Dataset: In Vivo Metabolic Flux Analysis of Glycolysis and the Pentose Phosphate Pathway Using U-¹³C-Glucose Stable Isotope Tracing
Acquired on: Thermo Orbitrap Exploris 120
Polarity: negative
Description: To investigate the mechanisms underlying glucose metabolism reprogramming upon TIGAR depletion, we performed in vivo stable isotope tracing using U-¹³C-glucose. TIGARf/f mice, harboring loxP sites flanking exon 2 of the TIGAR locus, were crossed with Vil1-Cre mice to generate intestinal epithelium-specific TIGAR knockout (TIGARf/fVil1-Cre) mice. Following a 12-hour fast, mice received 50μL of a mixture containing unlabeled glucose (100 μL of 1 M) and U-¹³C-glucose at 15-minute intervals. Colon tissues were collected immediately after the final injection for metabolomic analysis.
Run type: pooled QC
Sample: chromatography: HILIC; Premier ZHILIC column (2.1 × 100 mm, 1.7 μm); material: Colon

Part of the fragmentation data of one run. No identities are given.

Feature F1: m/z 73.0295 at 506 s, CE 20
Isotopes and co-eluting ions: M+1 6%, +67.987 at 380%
63.1505; 96.8
65.7521; 100.0

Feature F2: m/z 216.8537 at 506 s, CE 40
59.0139; 24.1
99.9260; 4.4
116.9287; 82.0
174.9929; 6.5
199.8513; 100.0
201.0721; 4.6
202.0788; 14.9
203.0868; 12.0
216.8540; 68.5

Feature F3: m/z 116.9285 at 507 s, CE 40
90.0098; 10.3
100.9259; 100.0

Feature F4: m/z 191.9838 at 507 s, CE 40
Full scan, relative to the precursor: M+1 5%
59.0139; 100.0
81.9966; 4.9
132.9708; 16.8
170.0989; 4.8
176.9604; 14.7

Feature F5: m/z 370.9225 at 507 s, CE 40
59.0139; 62.2
149.9731; 4.6
191.9849; 4.9
193.9634; 25.7
201.0717; 30.9
202.0788; 99.4
203.0869; 100.0
235.9745; 11.8
328.9111; 5.3

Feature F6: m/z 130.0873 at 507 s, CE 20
52.4908; 4.5
58.6325; 4.3
112.7760; 5.2
130.0874; 100.0

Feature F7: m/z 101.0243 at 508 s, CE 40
95.3586; 100.0

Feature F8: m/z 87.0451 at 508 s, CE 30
68.2965; 43.7
87.0455; 100.0

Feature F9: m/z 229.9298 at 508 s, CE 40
201.0721; 32.7
202.0788; 100.0
203.0871; 88.3

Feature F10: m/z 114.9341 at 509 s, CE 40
84.9386; 1.5
97.9314; 20.8
99.9259; 2.2
114.9341; 100.0

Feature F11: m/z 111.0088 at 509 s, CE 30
55.0249; 57.3
111.0108; 100.0

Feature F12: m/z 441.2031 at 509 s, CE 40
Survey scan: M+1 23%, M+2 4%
160.0860; 3.3
201.0711; 29.0
202.0788; 80.1
203.0871; 62.0
254.1545; 8.7
294.1487; 5.1
441.2022; 100.0

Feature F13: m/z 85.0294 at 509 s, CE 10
84.9512; 57.9
84.9907; 38.0
85.0044; 100.0
85.0296; 21.5

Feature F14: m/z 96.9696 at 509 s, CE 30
78.9589; 100.0
93.0509; 9.9
96.9696; 57.6

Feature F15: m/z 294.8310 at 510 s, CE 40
96.9604; 7.1
116.9285; 25.6
176.8959; 14.1
194.9056; 6.7
201.0713; 28.7
202.0788; 100.0
203.0868; 88.7
259.8171; 18.0
276.8206; 72.5
294.8312; 14.4

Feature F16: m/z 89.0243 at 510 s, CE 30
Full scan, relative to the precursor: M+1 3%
51.4690; 1.7
51.5061; 1.6
65.7136; 1.4
72.3274; 1.8
83.0222; 1.6
83.9375; 1.9
89.0244; 100.0

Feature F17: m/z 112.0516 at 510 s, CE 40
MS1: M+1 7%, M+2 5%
50.3948; 19.7
51.1431; 19.9
97.9316; 100.0
109.1638; 20.9

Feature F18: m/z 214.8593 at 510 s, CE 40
59.0138; 4.4
78.9591; 5.9
114.9338; 28.5
116.9286; 22.1
197.8567; 70.4
201.0715; 33.6
202.0788; 100.0
203.0869; 81.5
214.8595; 49.4

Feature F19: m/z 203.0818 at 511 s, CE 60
59.0138; 99.9
68.9747; 9.7
201.0712; 100.0

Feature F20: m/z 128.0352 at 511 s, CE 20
66.6151; 8.8
128.0355; 100.0

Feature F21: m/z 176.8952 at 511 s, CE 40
51.7738; 18.9
59.0141; 23.6
65.7507; 15.4
76.9700; 15.8
176.8955; 100.0

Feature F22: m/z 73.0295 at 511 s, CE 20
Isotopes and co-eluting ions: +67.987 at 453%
50.3631; 100.0
56.9446; 82.2
58.3093; 95.9
60.9847; 87.8
64.2726; 85.3

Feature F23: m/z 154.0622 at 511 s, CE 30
50.4866; 61.5
57.7905; 68.9
58.9880; 71.4
73.3565; 64.3
112.0525; 74.2
119.8054; 63.0
134.2475; 75.5
141.4911; 60.5
154.0625; 100.0

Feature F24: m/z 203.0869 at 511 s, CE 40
59.0138; 60.3
132.0111; 5.0
201.0716; 44.9
203.0872; 100.0

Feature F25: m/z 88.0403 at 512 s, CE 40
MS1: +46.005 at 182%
62.9252; 5.9
88.0404; 100.0

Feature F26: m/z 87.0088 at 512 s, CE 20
64.4096; 100.0

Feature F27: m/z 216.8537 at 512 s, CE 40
59.0139; 19.6
99.9258; 4.8
116.9287; 79.6
174.9930; 5.0
199.8513; 100.0
201.0721; 4.4
202.0788; 16.1
203.0871; 14.6
216.8540; 69.2

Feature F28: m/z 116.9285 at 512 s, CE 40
100.9259; 100.0

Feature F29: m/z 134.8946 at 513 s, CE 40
66.0098; 3.5
92.0265; 1.1
93.0206; 1.1
93.0346; 1.4
99.9258; 5.0
108.0318; 1.0
120.0214; 0.7
134.8948; 100.0

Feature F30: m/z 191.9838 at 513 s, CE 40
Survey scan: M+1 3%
59.0138; 100.0
132.9708; 13.7
168.9131; 4.4
176.9607; 8.5

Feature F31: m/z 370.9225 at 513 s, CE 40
59.0139; 69.7
193.9644; 20.4
201.0717; 30.8
202.0788; 100.0
203.0870; 95.2
235.9745; 15.2
328.8537; 4.3
328.9093; 7.3

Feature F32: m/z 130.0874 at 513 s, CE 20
76.6604; 5.0
89.4776; 4.8
101.7780; 4.6
108.7027; 4.5
113.9399; 5.9
130.0873; 100.0

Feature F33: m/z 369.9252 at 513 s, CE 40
59.0139; 65.0
149.9728; 4.4
193.9404; 4.0
193.9621; 21.9
201.0715; 37.7
202.0788; 100.0
203.0871; 92.9
235.9747; 16.0
309.8052; 5.0
350.3913; 4.5

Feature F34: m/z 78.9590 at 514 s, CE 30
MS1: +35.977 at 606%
50.9104; 8.7
78.9590; 100.0

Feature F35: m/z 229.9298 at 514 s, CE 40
95.0995; 4.4
112.0424; 4.2
201.0702; 24.2
202.0788; 100.0
203.0872; 83.9

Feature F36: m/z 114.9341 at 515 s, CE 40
84.9387; 1.6
97.9314; 20.7
99.9258; 1.8
114.9342; 100.0

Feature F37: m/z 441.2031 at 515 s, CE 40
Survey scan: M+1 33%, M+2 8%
159.8227; 2.5
201.0717; 18.3
202.0788; 58.3
203.0870; 52.0
254.1549; 8.9
294.1481; 2.8
381.2028; 2.6
384.1315; 3.2
441.2019; 100.0

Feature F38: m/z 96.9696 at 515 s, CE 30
78.9590; 100.0
96.9697; 62.7

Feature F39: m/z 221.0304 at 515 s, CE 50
178.9854; 5.2
201.0717; 47.4
202.0788; 96.8
203.0868; 100.0

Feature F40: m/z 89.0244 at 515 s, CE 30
57.1878; 1.9
78.9347; 1.9
89.0244; 100.0

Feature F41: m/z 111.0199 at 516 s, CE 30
68.0254; 16.2
74.0515; 12.5
111.0201; 100.0

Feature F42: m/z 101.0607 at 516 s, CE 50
59.9462; 9.4
101.0608; 100.0

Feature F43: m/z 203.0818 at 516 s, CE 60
59.0137; 100.0
130.9637; 9.8
168.9045; 12.1
190.0099; 10.1
201.0713; 75.4

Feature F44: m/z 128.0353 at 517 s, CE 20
51.1663; 8.0
77.7231; 10.0
99.9945; 10.1
128.0351; 100.0

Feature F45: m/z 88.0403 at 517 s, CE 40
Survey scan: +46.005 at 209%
58.6211; 6.3
88.0404; 100.0

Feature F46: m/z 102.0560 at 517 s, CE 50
52.6033; 96.7
66.7601; 72.4
70.9135; 72.5
102.0565; 100.0

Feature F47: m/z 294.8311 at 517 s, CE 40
96.9599; 8.1
98.9562; 4.2
105.1446; 4.1
116.9287; 35.9
176.8961; 15.1
194.9065; 10.8
201.0716; 36.9
202.0788; 100.0
203.0870; 81.2
259.8182; 21.6
276.8208; 88.4
294.8318; 22.5

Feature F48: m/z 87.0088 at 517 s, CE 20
58.6912; 100.0

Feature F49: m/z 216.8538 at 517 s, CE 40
59.0139; 18.9
99.9260; 4.7
116.9287; 80.1
174.9931; 5.5
199.8513; 100.0
201.0719; 4.9
202.0788; 16.1
203.0871; 13.5
216.8540; 64.8

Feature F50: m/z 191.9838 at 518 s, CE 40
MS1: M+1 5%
59.0139; 100.0
64.0806; 4.4
132.9709; 16.0
176.9602; 9.4
177.0103; 5.1
189.9566; 4.7

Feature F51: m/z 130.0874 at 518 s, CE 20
130.0874; 100.0

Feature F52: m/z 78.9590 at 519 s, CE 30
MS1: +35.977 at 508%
78.9190; 31.2
78.9592; 100.0
79.0182; 17.0

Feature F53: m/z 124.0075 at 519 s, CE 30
79.9575; 31.1
124.0075; 100.0

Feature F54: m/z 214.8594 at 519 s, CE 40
114.9343; 27.8
116.9287; 29.6
197.8568; 66.7
201.0721; 30.1
202.0788; 100.0
203.0871; 86.0
214.8599; 44.8

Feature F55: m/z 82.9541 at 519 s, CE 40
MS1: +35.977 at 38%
66.9589; 3.2
82.9542; 100.0

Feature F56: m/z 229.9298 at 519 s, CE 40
201.0722; 28.7
202.0788; 100.0
202.1150; 4.1
203.0870; 95.5

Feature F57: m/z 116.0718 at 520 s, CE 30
99.9258; 100.0
116.0715; 18.0

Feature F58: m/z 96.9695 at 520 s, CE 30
68.0724; 12.5
78.9589; 100.0
94.0279; 12.4
96.9697; 48.7

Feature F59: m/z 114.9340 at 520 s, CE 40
84.9386; 1.5
97.9314; 21.5
99.9259; 2.0
114.9341; 100.0

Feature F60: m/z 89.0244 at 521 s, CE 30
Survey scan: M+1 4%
71.0141; 1.8
73.7320; 1.7
89.0245; 100.0

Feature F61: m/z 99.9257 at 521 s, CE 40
71.9776; 2.4
94.8687; 2.8
99.9258; 100.0

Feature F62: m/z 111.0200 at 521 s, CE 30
65.9283; 22.6
111.0202; 100.0

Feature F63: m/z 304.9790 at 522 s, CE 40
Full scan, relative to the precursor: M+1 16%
68.0928; 4.7
85.0294; 8.7
144.9055; 4.5
162.9160; 28.0
177.9038; 15.4
178.9116; 5.8
184.9554; 4.8
200.9314; 7.0
201.0715; 33.9
201.9402; 6.4
202.0788; 100.0
203.0868; 88.4
218.9425; 8.1
227.2536; 4.7
304.9779; 27.1
